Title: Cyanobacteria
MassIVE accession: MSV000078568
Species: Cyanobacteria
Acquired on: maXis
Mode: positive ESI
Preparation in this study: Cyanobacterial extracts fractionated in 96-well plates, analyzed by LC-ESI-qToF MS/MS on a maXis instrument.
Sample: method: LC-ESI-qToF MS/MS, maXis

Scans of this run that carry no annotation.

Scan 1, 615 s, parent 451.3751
451.375 : 100
228.228 : 12
368.082 : 7
160.201 : 6
190.984 : 6
321.310 : 5
444.992 : 5
413.263 : 5
449.361 : 5

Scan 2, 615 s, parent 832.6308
495.299 : 100
360.321 : 32
496.302 : 29
494.562 : 29
495.557 : 15
158.963 : 12
226.949 : 11
497.299 : 11
513.308 : 11
496.565 : 10
495.243 : 10
495.368 : 9
361.329 : 8
492.417 : 8
463.383 : 7
474.398 : 7
496.443 : 7
156.981 : 7

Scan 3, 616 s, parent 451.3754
451.376 : 100
413.264 : 16
449.348 : 13
245.127 : 9
338.337 : 7
158.962 : 7
212.236 : 6
147.078 : 6
384.770 : 6
394.154 : 6
381.290 : 5

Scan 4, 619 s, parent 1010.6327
673.301 : 100
674.302 : 60
675.304 : 13
226.950 : 7
404.924 : 5
673.397 : 5
676.312 : 5
642.273 : 5
673.560 : 4
269.849 : 4
643.293 : 4
359.248 : 4
691.288 : 4
906.812 : 4
599.263 : 3
657.255 : 3
673.519 : 3
573.227 : 3

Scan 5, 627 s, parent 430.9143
226.951 : 100
158.962 : 13
227.003 : 10
360.317 : 9
311.294 : 8
429.319 : 8
387.246 : 7
428.159 : 7
252.874 : 7
320.870 : 7
227.954 : 6
375.385 : 6
411.372 : 6
429.177 : 6
428.316 : 5
362.932 : 5

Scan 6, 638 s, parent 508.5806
508.581 : 100
506.562 : 11
270.320 : 7
193.997 : 6
200.964 : 6
184.205 : 6
270.287 : 5
462.254 : 5
159.118 : 5
471.793 : 5
257.277 : 5
119.085 : 5
256.298 : 5
284.332 : 5
330.882 : 5
430.424 : 5
175.149 : 5
226.950 : 5

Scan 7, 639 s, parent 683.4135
683.411 : 100
393.213 : 39
388.161 : 35
352.184 : 32
390.160 : 19
174.013 : 17
214.044 : 13
354.178 : 12
394.217 : 11
353.187 : 9
395.213 : 9
226.950 : 8
180.085 : 8
355.184 : 7
176.014 : 7
159.998 : 7
161.005 : 7
396.217 : 7

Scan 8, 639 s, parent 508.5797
508.578 : 100
226.951 : 10
256.304 : 7
465.433 : 7
506.437 : 7
491.782 : 7
284.325 : 6
391.310 : 6
112.122 : 6
158.964 : 6
318.788 : 6
474.299 : 6
135.055 : 6
365.106 : 6
442.866 : 6
491.530 : 6
373.221 : 5
506.737 : 5

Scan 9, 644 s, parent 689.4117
687.411 : 100
686.418 : 97
685.415 : 81
390.159 : 54
354.182 : 49
391.160 : 47
395.206 : 35
392.159 : 30
216.043 : 27
352.187 : 26
687.315 : 23
689.413 : 22
162.001 : 16
357.242 : 16
166.055 : 13
150.035 : 12
353.179 : 12
397.200 : 12

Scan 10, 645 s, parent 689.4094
685.410 : 100
687.410 : 92
686.412 : 85
390.161 : 45
395.211 : 37
391.164 : 35
354.182 : 24
355.186 : 23
353.196 : 22
393.211 : 17
226.954 : 17
392.160 : 16
163.006 : 14
689.406 : 14
687.302 : 13
174.014 : 12
216.046 : 12
397.216 : 10

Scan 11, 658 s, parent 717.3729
717.376 : 100
427.175 : 54
386.144 : 51
388.143 : 40
424.120 : 33
422.121 : 23
429.170 : 23
226.953 : 17
387.150 : 17
214.044 : 16
389.140 : 15
431.176 : 14
445.174 : 13
168.071 : 13
447.174 : 13
438.497 : 11
350.170 : 11
426.116 : 11

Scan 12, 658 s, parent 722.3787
720.376 : 100
429.170 : 99
719.374 : 89
685.435 : 72
722.373 : 69
388.146 : 64
389.146 : 54
226.950 : 48
424.126 : 48
386.142 : 41
352.165 : 41
718.375 : 35
465.154 : 33
390.145 : 32
391.190 : 32
428.179 : 32
427.167 : 27
430.181 : 27

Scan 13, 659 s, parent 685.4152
683.414 : 100
685.415 : 100
393.211 : 34
352.186 : 31
390.160 : 30
354.185 : 26
395.216 : 26
388.164 : 23
174.014 : 18
391.166 : 16
411.226 : 13
353.191 : 11
316.211 : 11
214.043 : 11
202.052 : 10
394.215 : 9
226.952 : 9
396.213 : 9

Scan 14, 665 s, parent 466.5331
466.535 : 100
158.966 : 12
464.735 : 7
242.281 : 7
156.144 : 6
257.079 : 6
353.173 : 6
352.800 : 6
353.262 : 6
128.951 : 6
214.251 : 5
464.519 : 5
207.956 : 5
328.158 : 5
270.313 : 5
461.869 : 5
369.375 : 5
226.950 : 5

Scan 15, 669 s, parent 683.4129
683.417 : 100
393.213 : 71
388.164 : 38
395.207 : 33
226.958 : 26
352.187 : 25
390.159 : 22
186.017 : 20
174.013 : 20
391.168 : 18
429.178 : 18
389.164 : 16
162.008 : 15
168.074 : 13
411.221 : 13
121.101 : 13
316.204 : 12
396.202 : 12

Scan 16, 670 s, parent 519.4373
519.438 : 100
226.949 : 10
441.287 : 5
315.908 : 4
186.895 : 4
517.340 : 4
201.868 : 3
357.033 : 3
517.379 : 3
216.916 : 3
375.274 : 3
475.710 : 3
485.843 : 3
517.471 : 3
158.962 : 3
184.895 : 3
268.300 : 3
482.366 : 3

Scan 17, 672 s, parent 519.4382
519.439 : 100
516.364 : 2
226.948 : 2
517.378 : 1
265.885 : 1
442.302 : 1
148.964 : 1
504.492 : 1
353.264 : 1
451.182 : 1
337.848 : 1
516.544 : 1
510.797 : 1
343.258 : 1
502.473 : 1
418.045 : 1
420.380 : 1
270.326 : 1

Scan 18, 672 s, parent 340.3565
340.358 : 100
338.339 : 12
102.093 : 3
158.150 : 3
223.199 : 3
322.311 : 3
315.218 : 2
107.968 : 2
109.098 : 2
182.895 : 2
284.289 : 2
100.075 : 2
186.188 : 2
255.763 : 2
322.254 : 2
128.100 : 2

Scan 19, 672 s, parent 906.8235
226.953 : 100
362.927 : 24
702.864 : 24
770.857 : 18
158.964 : 16
498.909 : 16
634.880 : 15
430.915 : 15
842.989 : 11
771.855 : 10
892.650 : 9
547.464 : 9
502.888 : 9
770.949 : 9
359.082 : 8
838.839 : 8
226.907 : 8
635.295 : 8

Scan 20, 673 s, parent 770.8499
226.951 : 100
498.902 : 44
430.912 : 43
566.888 : 22
158.964 : 19
499.901 : 16
362.930 : 15
770.843 : 15
567.903 : 11
431.922 : 11
160.966 : 10
725.726 : 8
363.942 : 8
302.179 : 8
227.953 : 7
277.189 : 7
510.940 : 7
568.902 : 7

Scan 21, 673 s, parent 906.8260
226.951 : 100
702.861 : 26
430.917 : 24
634.878 : 24
770.846 : 23
294.942 : 22
634.943 : 15
498.909 : 13
158.966 : 11
520.244 : 11
566.886 : 10
838.831 : 10
243.951 : 9
557.788 : 9
204.148 : 8
228.954 : 8
362.925 : 8
749.046 : 8

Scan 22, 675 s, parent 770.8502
226.951 : 100
430.914 : 40
158.966 : 30
498.906 : 25
566.894 : 24
362.923 : 21
431.932 : 13
227.968 : 13
292.963 : 11
388.364 : 10
248.071 : 9
714.460 : 9
294.943 : 8
404.339 : 8
276.189 : 8
571.541 : 8
229.954 : 7
353.843 : 7

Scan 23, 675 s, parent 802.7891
226.950 : 100
362.917 : 28
430.916 : 27
721.432 : 20
158.964 : 14
441.304 : 11
498.903 : 11
621.402 : 9
227.965 : 9
200.956 : 9
559.260 : 9
702.448 : 8
323.266 : 8
782.564 : 8
297.039 : 8
376.304 : 8
391.079 : 8
438.504 : 8

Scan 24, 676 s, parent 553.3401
497.281 : 100
498.284 : 37
441.216 : 24
158.967 : 12
226.956 : 11
550.592 : 11
499.284 : 9
442.226 : 9
550.416 : 8
551.372 : 7
201.116 : 6
550.522 : 6
167.022 : 6
540.296 : 6
254.282 : 6
498.360 : 6
318.673 : 6
477.126 : 6

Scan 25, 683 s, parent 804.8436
226.951 : 100
362.926 : 31
498.898 : 24
430.908 : 24
566.890 : 15
770.853 : 15
702.858 : 14
67.015 : 13
634.873 : 12
666.831 : 12
567.899 : 10
207.241 : 10
733.428 : 10
726.937 : 9
363.942 : 9
559.301 : 9
146.119 : 9
227.951 : 9

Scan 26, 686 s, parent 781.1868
781.187 : 100
226.951 : 30
779.503 : 12
779.560 : 12
362.926 : 10
431.913 : 10
777.550 : 9
430.911 : 8
778.538 : 7
430.970 : 6
492.552 : 6
566.895 : 6
638.864 : 6
106.947 : 5
563.203 : 5
301.211 : 5
375.089 : 5
766.172 : 5

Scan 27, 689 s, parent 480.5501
480.552 : 100
312.077 : 4
226.955 : 4
413.262 : 4
437.451 : 4
442.304 : 4
107.963 : 4
456.222 : 4
441.287 : 3
256.303 : 3

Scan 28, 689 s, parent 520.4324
520.432 : 100
270.242 : 42
298.274 : 31
271.244 : 11
268.301 : 10
518.843 : 7
299.276 : 6
517.374 : 6
343.785 : 5
505.524 : 5
507.383 : 5
158.974 : 5
216.931 : 5
242.208 : 5
252.229 : 5
326.336 : 5
270.340 : 5
381.422 : 4

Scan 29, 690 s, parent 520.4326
520.429 : 100
298.274 : 59
270.241 : 35
271.245 : 18
518.325 : 13
242.218 : 13
518.831 : 10
518.561 : 10
395.934 : 9
109.106 : 8
381.293 : 8
518.420 : 8
272.252 : 8
111.121 : 7
158.962 : 7
326.300 : 7
488.827 : 7
299.276 : 6

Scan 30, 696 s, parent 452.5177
452.517 : 100
382.310 : 9
188.984 : 7
381.301 : 7
315.176 : 6
180.980 : 6
301.180 : 6
450.248 : 6
162.995 : 6
226.949 : 6
244.924 : 6
367.075 : 6
268.021 : 5
378.120 : 5
249.905 : 5
450.358 : 5
449.362 : 5
